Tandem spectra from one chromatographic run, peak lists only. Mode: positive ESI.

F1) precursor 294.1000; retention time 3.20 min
strong (>30%): 160.088 161.056
medium (5-30%): 132.105 133.094 247.145 248.147

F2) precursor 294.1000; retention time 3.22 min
strong (>30%): 160.064 161.055
medium (5-30%): 132.122 133.085 247.155 248.152

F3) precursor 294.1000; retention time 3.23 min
strong (>30%): 160.061 161.038
medium (5-30%): 132.084 133.089 247.144 248.138

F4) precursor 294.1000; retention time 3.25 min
strong (>30%): 160.103 161.084
medium (5-30%): 132.104 133.127 247.148 248.168

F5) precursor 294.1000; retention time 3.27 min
strong (>30%): 160.097 161.058
medium (5-30%): 132.113 133.083 247.150 248.154

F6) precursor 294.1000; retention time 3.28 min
strong (>30%): 160.070 161.043
medium (5-30%): 132.071 133.083 247.099 248.130

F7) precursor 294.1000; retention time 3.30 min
strong (>30%): 160.074 161.077
medium (5-30%): 132.106 133.086 247.130 248.134

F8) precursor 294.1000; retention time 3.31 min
strong (>30%): 160.081 161.043
medium (5-30%): 132.088 133.087 247.140 248.111

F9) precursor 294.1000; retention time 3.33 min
strong (>30%): 160.084 161.062
medium (5-30%): 132.094 133.073 247.121 248.173

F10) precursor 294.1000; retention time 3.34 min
strong (>30%): 160.113 161.066
medium (5-30%): 132.109 133.097 247.186 248.165

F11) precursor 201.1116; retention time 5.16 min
strong (>30%): 111.079 129.103 183.099
medium (5-30%): 147.105

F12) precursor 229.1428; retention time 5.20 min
strong (>30%): 129.104 147.080 211.137
medium (5-30%): 111.101 142.103 193.124
weak (<5%): 83.119

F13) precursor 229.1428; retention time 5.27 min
strong (>30%): 129.102 147.086 211.116
medium (5-30%): 111.069 142.133 193.124
weak (<5%): 83.120 141.105

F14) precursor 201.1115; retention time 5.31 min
strong (>30%): 129.104 183.130
medium (5-30%): 111.124 147.106
weak (<5%): 101.141

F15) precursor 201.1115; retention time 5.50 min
strong (>30%): 129.102 183.118
medium (5-30%): 111.105 147.118

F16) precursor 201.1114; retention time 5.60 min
strong (>30%): 111.135 129.099 183.138
medium (5-30%): 147.099

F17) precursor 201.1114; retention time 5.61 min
strong (>30%): 129.085 183.098
medium (5-30%): 111.071 147.066

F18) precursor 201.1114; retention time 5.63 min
strong (>30%): 111.091 129.068 183.077
medium (5-30%): 147.079

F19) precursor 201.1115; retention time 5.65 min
strong (>30%): 129.099 183.155
medium (5-30%): 147.088

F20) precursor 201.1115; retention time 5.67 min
strong (>30%): 111.066 129.074 183.064
medium (5-30%): 147.081
weak (<5%): 101.119

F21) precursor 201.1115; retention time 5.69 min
strong (>30%): 111.088 129.079 183.117
medium (5-30%): 147.142
weak (<5%): 101.109

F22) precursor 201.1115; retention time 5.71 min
strong (>30%): 129.129 183.121
medium (5-30%): 111.097 147.152

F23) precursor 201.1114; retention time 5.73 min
strong (>30%): 129.108 183.112
medium (5-30%): 111.100 147.086

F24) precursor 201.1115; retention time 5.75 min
strong (>30%): 129.073 183.109
medium (5-30%): 111.088 147.062

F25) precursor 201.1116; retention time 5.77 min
strong (>30%): 111.150 129.120 183.144
medium (5-30%): 147.123

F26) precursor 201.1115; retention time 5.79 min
strong (>30%): 129.066 183.076
medium (5-30%): 111.054 147.036

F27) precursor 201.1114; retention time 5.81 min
strong (>30%): 129.120 183.107
medium (5-30%): 111.101 147.059
weak (<5%): 101.090

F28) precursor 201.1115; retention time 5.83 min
strong (>30%): 129.059 183.104
medium (5-30%): 111.099 147.099
weak (<5%): 101.126

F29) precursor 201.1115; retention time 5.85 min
strong (>30%): 129.057 183.080
medium (5-30%): 111.066 147.068
weak (<5%): 101.091

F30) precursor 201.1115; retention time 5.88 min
strong (>30%): 111.092 129.055 183.123
medium (5-30%): 147.121

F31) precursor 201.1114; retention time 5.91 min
strong (>30%): 111.067 129.038 183.083
medium (5-30%): 147.032

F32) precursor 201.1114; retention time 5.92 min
strong (>30%): 129.117 183.161
medium (5-30%): 111.133 147.096

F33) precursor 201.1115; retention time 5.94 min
strong (>30%): 129.078 183.096
medium (5-30%): 111.103 147.086

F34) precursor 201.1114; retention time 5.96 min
strong (>30%): 129.080 183.117
medium (5-30%): 111.109 147.068
weak (<5%): 101.141

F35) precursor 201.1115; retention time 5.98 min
strong (>30%): 129.053 183.084
medium (5-30%): 111.082 147.067

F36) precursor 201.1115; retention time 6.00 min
strong (>30%): 129.067 183.084
medium (5-30%): 111.068 147.006
weak (<5%): 101.085

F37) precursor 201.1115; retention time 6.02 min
strong (>30%): 129.063 183.107
medium (5-30%): 111.086 147.117
weak (<5%): 101.126

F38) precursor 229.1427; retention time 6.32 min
strong (>30%): 129.102 147.046 211.109
medium (5-30%): 111.061 193.123
weak (<5%): 83.118 142.084

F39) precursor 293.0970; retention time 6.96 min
strong (>30%): 132.140 247.138
medium (5-30%): 249.067

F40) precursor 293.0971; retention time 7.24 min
strong (>30%): 132.123 247.094
weak (<5%): 249.022

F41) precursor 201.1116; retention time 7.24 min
strong (>30%): 129.101 183.114
medium (5-30%): 111.119 147.075
weak (<5%): 101.135

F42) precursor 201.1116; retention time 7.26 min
strong (>30%): 129.067 183.076
medium (5-30%): 111.062 147.066

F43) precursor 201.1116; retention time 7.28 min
strong (>30%): 111.076 129.043 183.080
medium (5-30%): 147.124
weak (<5%): 101.112

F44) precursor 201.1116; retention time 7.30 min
strong (>30%): 129.067 183.102
medium (5-30%): 111.110 147.112

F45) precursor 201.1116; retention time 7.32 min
strong (>30%): 129.077 183.097
medium (5-30%): 111.106 147.075

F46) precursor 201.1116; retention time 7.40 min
strong (>30%): 111.117 129.102 183.124
medium (5-30%): 147.095

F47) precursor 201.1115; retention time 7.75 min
strong (>30%): 129.054 183.095
medium (5-30%): 111.091 147.053
weak (<5%): 101.112 155.004

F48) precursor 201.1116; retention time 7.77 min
strong (>30%): 129.070 183.086
medium (5-30%): 111.088 147.084
weak (<5%): 101.085 155.084

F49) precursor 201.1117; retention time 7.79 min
strong (>30%): 129.099 183.105
medium (5-30%): 111.105 147.091 155.041

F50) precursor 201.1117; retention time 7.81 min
strong (>30%): 129.093 183.098
medium (5-30%): 111.070 147.074 155.019
weak (<5%): 101.133

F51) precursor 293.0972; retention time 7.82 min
strong (>30%): 247.182
medium (5-30%): 249.106 275.226

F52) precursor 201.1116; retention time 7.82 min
strong (>30%): 129.070 183.096
medium (5-30%): 111.130 147.088 155.071

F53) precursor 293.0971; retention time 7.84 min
strong (>30%): 132.165 247.135
weak (<5%): 249.055 275.189

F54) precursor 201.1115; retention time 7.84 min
strong (>30%): 129.065 183.078
medium (5-30%): 111.071 147.068 155.029
weak (<5%): 101.115 169.066

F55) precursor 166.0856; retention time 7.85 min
strong (>30%): 149.089
medium (5-30%): 131.106 148.146

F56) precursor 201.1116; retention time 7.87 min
strong (>30%): 111.068 129.034 183.092
medium (5-30%): 147.038 155.046

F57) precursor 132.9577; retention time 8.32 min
strong (>30%): 89.009 101.023
medium (5-30%): 88.089 90.018 105.078 115.086

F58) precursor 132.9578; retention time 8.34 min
strong (>30%): 88.963 101.018
medium (5-30%): 86.120 87.089 88.038 105.097
weak (<5%): 90.114

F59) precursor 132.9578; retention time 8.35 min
strong (>30%): 88.957 101.033
medium (5-30%): 86.118 87.091 88.074 105.086 115.027

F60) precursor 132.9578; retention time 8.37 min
strong (>30%): 88.965 101.023
medium (5-30%): 86.097 87.072 88.036 105.145 115.121

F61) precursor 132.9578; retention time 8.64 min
strong (>30%): 89.010 101.041
medium (5-30%): 86.114 87.105 88.048 105.112 115.138
weak (<5%): 90.127

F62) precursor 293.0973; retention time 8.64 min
strong (>30%): 132.165 247.123
weak (<5%): 275.227

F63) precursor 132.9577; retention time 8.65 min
strong (>30%): 88.993 101.046
medium (5-30%): 87.119 88.090 105.117 115.114
weak (<5%): 90.107 91.084

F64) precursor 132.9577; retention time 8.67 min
strong (>30%): 87.074 88.996 101.020
medium (5-30%): 88.060 105.065 115.038

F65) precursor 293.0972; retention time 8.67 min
strong (>30%): 132.156 247.128
medium (5-30%): 275.222

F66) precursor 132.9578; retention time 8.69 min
strong (>30%): 89.016 101.047
medium (5-30%): 88.078 105.120
weak (<5%): 90.095

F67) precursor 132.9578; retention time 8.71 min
strong (>30%): 86.093 88.968 101.013
medium (5-30%): 87.059 88.070 115.062
weak (<5%): 90.113

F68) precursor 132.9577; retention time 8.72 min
strong (>30%): 86.109 88.947 101.017
medium (5-30%): 87.086 88.036 105.091 115.051

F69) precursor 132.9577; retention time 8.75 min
strong (>30%): 87.095 89.005 101.033
medium (5-30%): 88.049 90.122 105.061 115.049

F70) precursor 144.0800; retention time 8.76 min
strong (>30%): 112.056 117.064 126.131 127.083
medium (5-30%): 100.096 101.067

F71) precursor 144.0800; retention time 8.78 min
strong (>30%): 112.134 116.134 127.114
medium (5-30%): 99.131 101.051 115.132 128.118
weak (<5%): 100.032

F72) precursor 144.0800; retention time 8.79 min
strong (>30%): 112.129 117.146
medium (5-30%): 99.121 102.104 116.127 118.106
weak (<5%): 88.095 113.114

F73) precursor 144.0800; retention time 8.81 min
strong (>30%): 112.061 116.092 127.110
medium (5-30%): 78.992 99.053 125.988 128.083
weak (<5%): 103.087

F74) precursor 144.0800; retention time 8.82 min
strong (>30%): 112.117 117.091 127.164
medium (5-30%): 86.090 111.138 118.050 126.156 128.138
weak (<5%): 72.086 114.031

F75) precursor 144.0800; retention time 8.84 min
strong (>30%): 112.075 117.154
medium (5-30%): 88.092 100.105 101.089 126.159 130.096
weak (<5%): 113.013

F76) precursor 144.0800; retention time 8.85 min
strong (>30%): 112.008 127.141
medium (5-30%): 74.081 85.027 88.079 101.113 113.099 115.088 126.137 128.167
weak (<5%): 135.123 141.073

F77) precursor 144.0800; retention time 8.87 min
strong (>30%): 117.136
medium (5-30%): 69.091 85.044 101.075 116.131 118.135

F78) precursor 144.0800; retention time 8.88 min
strong (>30%): 117.144 127.172
medium (5-30%): 98.134 99.081 115.103 116.154 118.126 120.850 126.064 129.124
weak (<5%): 100.110

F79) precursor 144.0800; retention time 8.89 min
strong (>30%): 84.104 112.141 116.097 117.118 126.097 127.112
medium (5-30%): 88.014 98.104 99.108 101.040 110.073 132.869
weak (<5%): 55.059 112.900

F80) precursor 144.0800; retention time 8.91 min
strong (>30%): 84.115 98.102 98.989 101.117 116.092 126.071 127.148
medium (5-30%): 88.080 102.063 111.090 112.986 128.146 129.130

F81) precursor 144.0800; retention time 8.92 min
strong (>30%): 88.076 98.134 127.156
medium (5-30%): 85.085 99.102 101.071 102.070 108.119 109.091 115.050 126.090

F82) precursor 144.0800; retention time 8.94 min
strong (>30%): 98.131 109.123 126.078 127.154
medium (5-30%): 88.057 107.119 115.133 129.080

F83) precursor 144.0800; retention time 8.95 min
strong (>30%): 112.136 117.131 127.148
medium (5-30%): 88.112 99.083 102.092 113.128 115.082 116.078
weak (<5%): 105.075 107.050

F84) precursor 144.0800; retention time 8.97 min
strong (>30%): 99.121 112.073 127.154
medium (5-30%): 102.136 109.126 111.147 115.120 126.138
weak (<5%): 85.010 113.925

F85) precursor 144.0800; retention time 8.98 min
strong (>30%): 98.061 116.126 126.046 127.065
medium (5-30%): 101.063 102.096 109.137 111.022 115.009 117.096 128.990

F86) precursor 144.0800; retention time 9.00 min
strong (>30%): 117.074 126.022 127.166
medium (5-30%): 72.106 88.092 100.135 102.094 111.126

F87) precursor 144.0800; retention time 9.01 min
strong (>30%): 112.139 127.139
medium (5-30%): 85.116 102.038 111.093 115.079 117.109 126.147
weak (<5%): 100.091 129.138

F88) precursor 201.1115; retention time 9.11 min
strong (>30%): 129.048 183.107
medium (5-30%): 111.071 147.067 155.053 169.088
weak (<5%): 101.095 173.068

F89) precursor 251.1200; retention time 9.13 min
strong (>30%): 222.985
medium (5-30%): 205.003 207.097 218.965 233.165
weak (<5%): 191.104

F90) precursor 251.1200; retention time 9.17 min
strong (>30%): 223.008
medium (5-30%): 190.919 205.040 207.161 218.999 233.139

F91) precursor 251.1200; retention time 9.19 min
strong (>30%): 223.000
medium (5-30%): 191.126 204.979 207.016 219.001 233.111

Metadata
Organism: Homo sapiens
MS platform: LTQ Orbitrap Velos (Thermo Scientific)
Material: maternal plasma
Dataset: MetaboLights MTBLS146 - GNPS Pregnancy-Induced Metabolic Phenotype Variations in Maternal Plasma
